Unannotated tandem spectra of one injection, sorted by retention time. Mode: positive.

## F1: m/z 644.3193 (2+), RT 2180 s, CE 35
# m/e | rel_int
295.018 | 150
324.919 | 85
456.919 | 41
592.459 | 60
652.370 | 97
814.321 | 1000
815.313 | 117

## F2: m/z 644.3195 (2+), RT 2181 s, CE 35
# m/e | rel_int
258.691 | 24
294.938 | 123
324.914 | 59
430.476 | 32
456.731 | 49
592.424 | 46
619.670 | 29
652.481 | 125
814.326 | 1000
815.354 | 99

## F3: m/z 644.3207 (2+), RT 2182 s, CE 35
# m/e | rel_int
295.021 | 150
324.902 | 53
430.335 | 32
456.803 | 23
592.318 | 81
593.102 | 21
652.302 | 127
653.347 | 20
814.340 | 1000
815.353 | 111

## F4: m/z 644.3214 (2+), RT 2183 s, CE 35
# m/e | rel_int
258.949 | 24
295.068 | 124
324.972 | 37
456.754 | 36
592.463 | 66
652.433 | 108
814.349 | 1000
815.330 | 121

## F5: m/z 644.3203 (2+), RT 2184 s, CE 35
# m/e | rel_int
240.760 | 22
295.039 | 135
324.998 | 89
456.890 | 42
592.448 | 65
596.778 | 26
625.304 | 29
652.348 | 105
814.300 | 1000
815.350 | 102

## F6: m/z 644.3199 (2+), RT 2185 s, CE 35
# m/e | rel_int
258.672 | 36
294.998 | 130
324.905 | 90
456.911 | 40
592.463 | 51
596.687 | 30
599.938 | 24
652.410 | 121
814.285 | 1000
815.341 | 83

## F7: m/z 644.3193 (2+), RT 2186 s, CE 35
# m/e | rel_int
294.910 | 124
325.072 | 65
456.692 | 51
508.311 | 30
592.572 | 50
596.974 | 33
652.276 | 65
814.342 | 1000
815.397 | 75
836.609 | 37

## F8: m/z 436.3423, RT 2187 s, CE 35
# m/e | rel_int
149.006 | 30
303.086 | 45
383.085 | 47
390.912 | 1000
392.049 | 97
417.103 | 27

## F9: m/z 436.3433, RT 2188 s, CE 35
# m/e | rel_int
148.921 | 21
303.001 | 20
382.944 | 59
388.976 | 32
390.959 | 1000
392.021 | 115
417.161 | 25
418.347 | 45

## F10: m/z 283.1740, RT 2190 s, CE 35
# m/e | rel_int
89.036 | 38
133.053 | 67
177.060 | 55
239.116 | 1000

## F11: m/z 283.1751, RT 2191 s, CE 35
# m/e | rel_int
89.093 | 31
133.054 | 66
176.986 | 52
239.114 | 1000

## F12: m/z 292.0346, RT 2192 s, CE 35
# m/e | rel_int
245.157 | 65
247.059 | 28
250.929 | 1000
251.826 | 23
274.989 | 27

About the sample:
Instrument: LTQ-FT (Thermo Fisher Scientific)
Run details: a blank or control run
Data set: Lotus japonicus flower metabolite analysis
